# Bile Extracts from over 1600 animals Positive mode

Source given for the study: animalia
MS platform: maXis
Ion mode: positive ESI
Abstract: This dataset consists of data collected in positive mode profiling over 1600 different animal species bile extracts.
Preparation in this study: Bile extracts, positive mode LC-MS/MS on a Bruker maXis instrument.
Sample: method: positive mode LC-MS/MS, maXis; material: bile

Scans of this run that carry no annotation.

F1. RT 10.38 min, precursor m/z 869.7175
869.7247	100
868.1840	11
867.6946	56
867.6036	10
866.6968	13
641.5129	16
615.4985	8
589.4808	7
587.4519	7
548.4883	8
547.4799	10
430.9207	8
321.2398	13
293.2065	10

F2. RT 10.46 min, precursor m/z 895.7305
895.7314	100
893.7186	99
893.5834	10
892.7150	54
892.6292	21
891.7180	26
891.6902	23
637.4813	10
615.4669	9
323.2575	10
321.2358	9
318.2040	11
317.2055	28
226.9547	14

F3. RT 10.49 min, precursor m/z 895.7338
895.7293	100
893.7123	58
892.7002	26
891.7105	15
891.6876	14
891.6274	7
641.5087	11
636.4738	8
615.4878	15
613.4658	12
323.2545	10
321.2335	9
319.2202	8
317.2033	23

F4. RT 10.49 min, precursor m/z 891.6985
891.6940	100
641.5091	13
637.4764	9
635.4578	10
615.4986	8
613.4620	18
611.4652	27
595.4564	13
573.4957	10
321.2451	10
319.2259	14
317.2080	44
293.2032	15
226.9451	17

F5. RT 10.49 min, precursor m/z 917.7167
917.7164	100
916.1410	11
914.7296	9
913.7455	16
826.6331	11
825.6436	13
825.6054	10
637.4882	17
635.4863	11
336.2155	12
319.2280	18
317.2009	42
226.9555	12
158.9664	13

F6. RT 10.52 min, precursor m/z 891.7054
891.7028	100
642.4865	8
639.5092	8
635.4515	13
613.4957	8
612.4705	9
611.4594	14
597.4540	9
595.4548	10
321.2331	10
318.1640	9
317.2064	63
293.2043	14
158.9653	8

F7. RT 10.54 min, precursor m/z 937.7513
937.7517	64
920.7530	23
919.7423	26
869.7123	21
851.6698	29
850.6671	59
849.6595	100
807.6222	16
798.6388	13
797.6291	16
655.4943	17
487.3742	12
335.2101	22
226.9540	17

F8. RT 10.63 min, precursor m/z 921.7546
921.7488	100
919.7477	71
919.6650	11
918.7261	17
918.1865	12
917.7296	12
642.5231	12
641.5140	15
639.4835	16
323.2525	15
321.2377	17
317.2055	12
226.9528	13
158.9677	11

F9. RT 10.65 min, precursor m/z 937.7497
937.7492	60
920.7493	29
919.7264	62
869.7318	16
851.6642	27
850.6585	52
849.6618	100
807.6359	18
798.6360	19
797.6307	16
655.4828	29
625.5110	18
335.2246	41
317.1976	20

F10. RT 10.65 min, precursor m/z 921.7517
921.7558	100
919.7362	39
919.1750	7
918.7241	17
917.7256	11
642.5129	10
641.5188	10
641.4660	7
639.5051	11
621.4791	7
323.2534	10
321.2393	11
317.2108	15
226.9521	17

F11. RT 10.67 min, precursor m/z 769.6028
769.5928	54
575.4999	6
489.3601	7
487.3352	7
467.4140	6
430.9283	6
362.9207	19
294.9276	8
226.9531	100
226.9148	11
196.1030	6
195.0985	13
176.9988	5
158.9627	15

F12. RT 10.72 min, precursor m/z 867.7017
867.7060	100
865.6826	16
795.6038	10
611.4670	12
590.4682	9
589.4247	10
587.4402	8
569.4445	8
567.5020	10
319.2250	21
294.2141	8
293.2100	27
261.1438	9
226.9521	12

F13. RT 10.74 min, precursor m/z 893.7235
893.7302	100
891.6954	25
641.4929	9
615.5114	13
613.4791	10
611.4761	9
611.4429	11
595.4529	7
321.2436	10
319.2302	9
317.2091	15
293.2086	11
226.9471	12
158.9670	7

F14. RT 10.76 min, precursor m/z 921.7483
921.7479	100
919.7377	19
918.7277	9
642.5152	7
641.5156	21
641.4809	10
639.4736	4
637.4815	4
622.4733	4
621.4799	4
599.4942	6
323.2528	10
321.2306	4
317.2001	5

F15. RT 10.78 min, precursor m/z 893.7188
893.7214	100
891.6956	38
891.6501	20
639.4784	15
638.4945	9
637.4900	23
613.4885	13
597.4758	10
323.2525	13
321.2333	17
319.2268	13
294.2041	10
293.2084	14
226.9533	18

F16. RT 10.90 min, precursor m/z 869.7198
869.7211	100
867.7100	51
641.5068	11
613.4697	19
611.4696	9
590.4814	9
587.4688	8
575.5110	9
321.2349	13
319.2186	15
294.9170	11
293.2070	9
293.1739	10
226.9456	16

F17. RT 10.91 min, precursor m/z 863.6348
797.6450	15
796.6432	47
796.5771	9
795.6441	100
795.5449	16
795.4995	10
726.5490	12
725.5474	11
667.5142	7
666.4885	37
542.5015	14
541.4271	12
226.9587	9
146.9846	11

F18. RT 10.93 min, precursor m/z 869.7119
869.7148	100
867.6934	44
641.5226	6
615.4855	7
613.4844	9
611.4740	8
587.4641	11
585.4199	6
337.2722	5
321.2370	9
319.2198	7
295.2108	7
226.9510	23
158.9623	6

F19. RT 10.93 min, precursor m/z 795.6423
795.6534	100
726.5593	9
725.5408	20
667.4810	12
666.4948	21
666.4599	17
543.4813	9
542.4898	19
541.4098	8
519.4309	11
515.4110	9
494.3722	8
493.4256	13
493.3804	11

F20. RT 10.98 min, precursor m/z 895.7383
895.7416	100
893.7228	66
892.7214	8
892.6712	7
641.4983	5
639.4985	9
635.4679	5
615.5023	7
613.4988	6
613.4456	10
321.2419	11
319.2208	17
226.9480	6
109.1020	5

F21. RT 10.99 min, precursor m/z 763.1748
763.1839	100
560.2363	5
430.0950	4
361.0295	5
356.0683	4
355.0707	5
300.0636	10
299.0640	14
239.0925	7
226.9568	6
225.0371	4
216.9256	4
168.0656	5
167.0560	13

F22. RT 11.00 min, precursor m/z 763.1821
763.1848	100
416.0360	5
361.0236	6
359.0322	4
301.0546	4
300.0652	10
299.0630	9
241.0917	3
239.0996	6
227.0535	3
226.9528	7
225.0369	4
216.9224	2
167.0561	7

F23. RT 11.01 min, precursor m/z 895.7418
895.7355	100
893.7289	52
893.5419	7
892.7122	6
641.5107	7
639.4852	5
614.4727	5
613.4744	11
575.4973	5
322.2371	5
321.2392	10
319.2265	11
293.2017	6
226.9499	8

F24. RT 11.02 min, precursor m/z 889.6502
823.6823	18
822.6757	58
821.6662	100
621.4893	9
621.4473	6
611.4172	6
542.4326	13
541.4138	11
520.4355	8
519.4440	8
319.2289	12
315.1761	6
226.9525	20
158.9703	8

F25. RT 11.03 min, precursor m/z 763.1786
763.1790	100
361.0190	4
359.0287	2
357.0676	2
355.0624	2
301.0661	3
301.0415	3
300.0653	3
299.0607	8
239.0937	4
226.9512	2
225.0446	2
168.0606	2
167.0562	5

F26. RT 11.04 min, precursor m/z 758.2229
429.0956	16
417.0314	13
415.0312	24
360.0275	13
359.0296	45
355.0710	22
301.0551	16
300.0620	17
299.0594	100
281.0507	15
239.0950	48
226.9500	11
225.0451	25
167.0567	32

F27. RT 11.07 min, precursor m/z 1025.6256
822.6812	6
821.6612	14
709.7063	5
351.1989	5
302.2093	4
227.9520	5
226.9532	100
226.8977	8
176.9740	4
159.9724	4
158.9641	70

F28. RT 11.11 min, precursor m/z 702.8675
430.9188	4
362.9262	7
294.9401	7
226.9513	61
226.9167	10
184.0725	100
158.9614	17

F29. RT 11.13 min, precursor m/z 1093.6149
823.6572	6
822.6475	5
821.6544	11
821.5780	6
325.2155	6
294.9397	12
227.9579	6
226.9519	100
226.9085	6
203.0502	5
158.9643	33

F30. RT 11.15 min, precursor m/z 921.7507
921.7530	100
919.7138	12
919.6367	8
918.7166	5
642.5114	6
641.5096	14
640.4925	7
639.4980	10
623.4868	5
362.9182	8
322.2236	5
321.2361	16
319.2237	8
226.9401	7

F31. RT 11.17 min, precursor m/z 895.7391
895.7449	100
893.7302	12
892.7305	3
641.4922	4
640.5006	5
639.4810	10
615.5030	6
613.4859	3
598.4891	5
575.4907	6
322.2479	4
321.2392	12
319.2260	5
226.9505	5

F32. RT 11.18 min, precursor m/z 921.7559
921.7552	100
919.7316	20
918.7010	4
642.5189	4
641.5142	9
639.4977	14
637.4939	4
623.5029	5
623.4724	4
343.2302	4
323.2547	5
321.2371	10
320.2205	4
319.2328	5

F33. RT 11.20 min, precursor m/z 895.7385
895.7363	100
893.7183	14
893.6412	6
641.5162	4
640.4963	5
639.4963	10
615.5108	5
614.4915	6
613.4933	7
599.4945	5
322.2475	4
321.2391	10
319.2091	6
226.9523	3

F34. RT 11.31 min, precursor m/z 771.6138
771.6071	58
769.5898	6
516.3788	6
515.3926	6
515.3445	8
493.3705	7
489.3535	6
430.9090	6
362.9250	16
362.8724	6
294.9390	11
226.9531	100
195.1026	14
158.9633	13

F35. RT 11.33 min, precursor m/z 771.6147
771.6077	46
769.6365	7
600.5073	5
599.4951	6
577.5167	6
516.3745	10
515.3723	15
489.3691	6
467.3724	9
362.9198	20
227.9602	8
226.9522	100
195.1027	6
158.9654	24

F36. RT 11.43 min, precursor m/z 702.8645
362.9312	8
294.9394	8
227.9491	5
226.9500	90
185.0781	6
184.0746	100
158.9631	16
125.0032	5

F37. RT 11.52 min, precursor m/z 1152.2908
1152.2764	100
743.5759	5
432.0647	7
431.0753	5
374.1039	5
373.1052	6
358.9702	5
356.0694	12
319.0706	5
226.9488	40
225.0421	7
200.9567	8
158.9658	22

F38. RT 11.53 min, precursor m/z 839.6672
839.6655	47
769.5935	6
597.4855	7
585.4416	5
583.4341	7
576.4986	7
430.9098	14
362.9337	17
294.9350	7
266.1839	10
265.1775	46
227.9597	5
226.9514	100
158.9664	8

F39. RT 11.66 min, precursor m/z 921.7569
921.7603	100
919.7300	14
919.6487	4
640.5033	4
639.5043	12
639.4536	6
638.4708	4
625.5235	8
623.4528	4
320.2332	5
319.2180	11
311.9203	5
301.2129	6
226.9478	5

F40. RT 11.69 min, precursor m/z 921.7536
921.7469	100
919.7357	20
918.7602	5
917.7330	5
854.6924	4
853.7043	5
641.4706	7
640.4904	10
639.4984	20
639.4476	11
625.4981	9
413.2627	4
319.2277	23
226.9427	14

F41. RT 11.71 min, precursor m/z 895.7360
895.7310	100
893.7175	44
640.4893	10
639.4872	12
614.4875	12
613.4734	11
611.4509	7
599.4847	6
577.5195	9
320.2259	7
319.2184	35
317.2034	10
301.2130	8
226.9509	7

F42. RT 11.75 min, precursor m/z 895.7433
895.7321	100
893.7163	44
639.5046	12
639.4529	6
637.4766	9
613.4802	8
611.4789	7
599.5060	8
578.5389	6
577.5115	8
573.4810	5
319.2181	17
317.2086	8
226.9500	10

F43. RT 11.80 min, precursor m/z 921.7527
921.7456	100
919.7167	34
665.5181	5
641.5106	9
639.4976	19
639.4435	6
637.4612	8
603.5166	7
596.9321	5
362.9324	6
319.2197	20
317.2012	9
226.9544	22
95.0877	6

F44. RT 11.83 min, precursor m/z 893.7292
893.7250	100
821.6660	10
640.4951	6
639.4910	7
637.4900	12
637.4661	10
611.4732	13
599.5025	7
577.5176	5
319.2173	18
317.2058	39
293.2120	6
227.9598	6
158.9693	8

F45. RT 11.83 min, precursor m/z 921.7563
921.7510	100
919.7413	40
784.6838	6
641.5259	11
640.5289	9
639.5034	25
604.5465	6
453.1990	7
430.9062	7
321.2313	12
319.2193	18
243.9557	6
226.9520	21
156.9904	5

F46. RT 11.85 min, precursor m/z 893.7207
893.7299	100
823.6694	7
822.6863	7
821.6667	6
640.5122	7
639.5046	10
638.4941	6
637.4710	19
613.4899	10
611.4750	10
577.4955	6
319.2270	12
317.2112	24
226.9561	11

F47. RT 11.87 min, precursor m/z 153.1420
153.1413	100
138.1177	5
125.1121	17
111.0951	5
98.0908	5
96.0786	8

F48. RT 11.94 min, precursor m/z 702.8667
430.9200	8
362.9195	8
294.9405	14
227.9611	9
226.9532	100
226.8926	5
184.0753	99
158.9669	29

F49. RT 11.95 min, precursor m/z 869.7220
869.7188	100
867.7003	33
866.6927	11
865.6985	17
641.5349	9
616.4999	7
615.4973	8
549.4942	8
362.9041	11
323.2574	9
321.2384	32
317.2097	9
226.9537	35
111.1130	8

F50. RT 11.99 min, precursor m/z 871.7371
871.7365	100
869.7199	61
869.6465	18
869.5029	9
867.7048	9
641.5159	6
591.4344	7
589.4854	8
587.4552	8
323.2627	13
321.2366	30
317.2106	11
293.2103	9
226.9555	28

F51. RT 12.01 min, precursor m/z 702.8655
362.9248	8
294.9474	6
227.9472	4
226.9530	100
185.0698	4
184.0744	71
184.0274	4
158.9668	17

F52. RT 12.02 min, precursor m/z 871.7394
871.7392	100
869.7209	62
868.7083	7
641.5039	8
617.5135	10
615.4902	9
613.5015	10
587.4647	8
572.4785	9
571.4871	7
323.2616	13
321.2372	12
226.9516	25
211.2136	10

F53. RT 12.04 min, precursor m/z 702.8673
362.9229	6
294.9375	8
227.9579	4
226.9523	96
184.0736	100
158.9654	24

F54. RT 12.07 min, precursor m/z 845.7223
845.7241	100
843.6769	29
842.2103	16
618.4946	6
617.5180	16
589.4716	11
587.4756	6
545.4465	6
523.4879	9
323.2598	9
321.2160	7
226.9539	16
200.9509	8
158.9656	6

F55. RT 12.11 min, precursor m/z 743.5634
743.5532	14
685.5082	20
684.4933	45
562.5098	13
561.4987	29
561.4578	19
560.4940	100
560.4277	18
558.4867	15
336.9286	41
270.9710	13
226.9435	33
200.9518	92
146.9779	10

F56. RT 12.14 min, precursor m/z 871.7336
871.7357	100
869.7161	35
869.6509	13
615.4785	11
613.4789	6
589.4814	6
589.4388	8
430.9146	8
362.9269	6
323.2517	16
321.2406	10
293.2026	7
265.2405	6
226.9517	21

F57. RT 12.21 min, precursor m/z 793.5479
727.5671	8
726.5593	27
726.4793	5
725.5583	77
668.4893	8
667.4880	40
666.4861	100
666.3315	5
544.4933	9
543.4940	29
542.4896	86
226.9548	12
200.9529	5
146.9823	16

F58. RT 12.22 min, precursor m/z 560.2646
560.2636	100
558.2414	6
543.2541	2
542.2200	4
289.9033	3
228.9451	2
227.9647	2
226.9536	33
218.9221	8
218.9015	3
216.9236	15
216.7876	2
200.9319	2
158.9667	14

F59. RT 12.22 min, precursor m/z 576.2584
576.2604	100
542.5053	4
542.4761	4
371.1190	3
310.9261	4
242.9480	5
226.9554	8
218.9222	3
200.9527	9
174.9513	5
158.9642	5
135.0130	3

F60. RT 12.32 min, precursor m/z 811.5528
745.5811	10
744.5689	30
743.5668	64
686.4952	8
685.4971	32
684.4892	63
561.5007	21
560.5019	100
560.3988	8
336.9257	13
226.9532	20
200.9539	21
184.0748	72
146.9855	10

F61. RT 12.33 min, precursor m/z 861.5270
727.5588	8
726.5599	45
725.5542	81
725.3918	7
668.4706	9
667.4818	50
666.4834	100
543.4948	27
542.4923	81
226.9529	19
184.0770	10
184.0526	6
158.9672	7
146.9804	7

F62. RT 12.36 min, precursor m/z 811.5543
744.5768	26
743.5721	25
743.5311	24
741.5253	8
685.5034	12
684.4955	35
561.5107	18
560.4976	67
542.4918	7
290.0143	7
280.8978	8
226.9517	18
200.9561	12
184.0737	100

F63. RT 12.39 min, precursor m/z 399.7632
328.1901	5
274.0156	21
265.2747	5
264.2704	27
257.0020	9
256.0040	50
214.9371	8
184.0743	100
151.9806	6
133.9696	11
124.9981	4
104.1099	6

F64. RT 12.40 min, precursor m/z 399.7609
379.7580	8
328.1902	7
274.0136	38
264.2697	35
256.0025	84
254.0094	8
237.9926	8
214.9337	10
185.0768	8
184.0758	100
151.9846	10
135.1168	9
133.9691	15
121.1039	9

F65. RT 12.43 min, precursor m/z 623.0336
623.0313	91
558.0143	29
541.0071	15
540.0038	100
477.9919	34
475.9903	29
457.9780	10
455.9900	26
415.9693	11
413.9759	16
393.9680	18
351.9572	11
331.9499	14
291.9413	8

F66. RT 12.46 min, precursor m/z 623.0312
623.0325	96
558.0233	33
541.0057	11
540.0068	100
477.9905	45
475.9991	23
455.9844	20
415.9722	17
413.9749	18
393.9704	24
353.9519	8
351.9588	9
331.9574	11
289.9435	9

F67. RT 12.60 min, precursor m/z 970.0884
825.9000	5
645.0074	6
644.0115	30
643.9262	7
587.0299	5
513.1463	5
369.0825	5
366.9938	5
351.8840	5
350.0637	20
349.9814	6
349.0587	100
348.9774	5
301.1425	9

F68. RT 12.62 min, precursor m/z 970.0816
711.7853	5
644.9858	6
644.0240	33
622.0259	6
608.8768	5
401.7993	4
355.2751	5
350.0642	14
350.0359	6
349.0588	100
348.9874	5
301.1486	5

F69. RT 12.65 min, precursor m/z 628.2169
625.0444	5
350.0699	5
349.0568	14
349.0315	5
302.1545	11
302.1382	9
301.1418	100

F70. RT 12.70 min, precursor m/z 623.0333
623.0338	90
558.0162	37
541.0078	14
540.0048	100
477.9877	47
475.9890	25
457.9827	8
455.9828	23
415.9714	16
413.9732	18
393.9689	26
353.9539	7
351.9558	9
331.9525	16

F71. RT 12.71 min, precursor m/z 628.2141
349.0544	17
303.1407	7
302.1454	22
301.1404	100
301.1042	10

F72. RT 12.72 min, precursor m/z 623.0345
623.0317	95
558.0193	37
541.0079	16
540.0069	100
477.9901	40
475.9950	25
457.9821	6
455.9859	21
415.9710	21
413.9720	10
393.9695	21
351.9600	8
331.9542	13
289.9434	6

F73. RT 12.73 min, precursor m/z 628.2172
349.0603	17
302.1450	18
302.1051	5
301.1387	100

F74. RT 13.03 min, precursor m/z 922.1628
302.1408	17
301.1406	100

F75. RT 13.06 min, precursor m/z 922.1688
302.1442	15
301.1401	100

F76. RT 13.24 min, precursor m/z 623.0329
623.0327	95
558.0155	31
541.0052	13
540.0056	100
477.9904	43
475.9938	28
455.9884	22
415.9693	15
413.9758	15
393.9702	23
351.9570	11
333.9497	7
331.9526	14
289.9471	6

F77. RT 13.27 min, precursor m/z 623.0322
623.0332	86
558.0167	33
541.0096	12
540.0051	100
477.9891	36
475.9929	24
455.9901	19
415.9703	15
413.9774	16
393.9723	22
351.9618	7
331.9526	14
289.9433	7
269.9372	7

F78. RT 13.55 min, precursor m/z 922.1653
302.1408	11
301.1392	100

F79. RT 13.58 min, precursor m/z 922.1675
644.0178	8
302.1408	16
301.1391	100

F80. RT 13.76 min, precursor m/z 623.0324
623.0311	91
558.0165	35
541.0099	13
540.0060	100
477.9909	43
475.9939	27
457.9807	8
455.9901	24
415.9708	13
413.9746	18
393.9705	23
351.9590	10
331.9524	13
289.9444	11

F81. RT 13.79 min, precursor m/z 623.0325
623.0320	89
558.0191	39
541.0168	10
540.0057	100
477.9877	44
475.9907	24
457.9807	7
455.9851	18
415.9765	15
413.9725	14
393.9699	28
351.9586	9
331.9493	13
289.9409	8

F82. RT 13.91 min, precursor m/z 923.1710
644.0199	6
302.1422	20
301.1398	100
301.0772	8
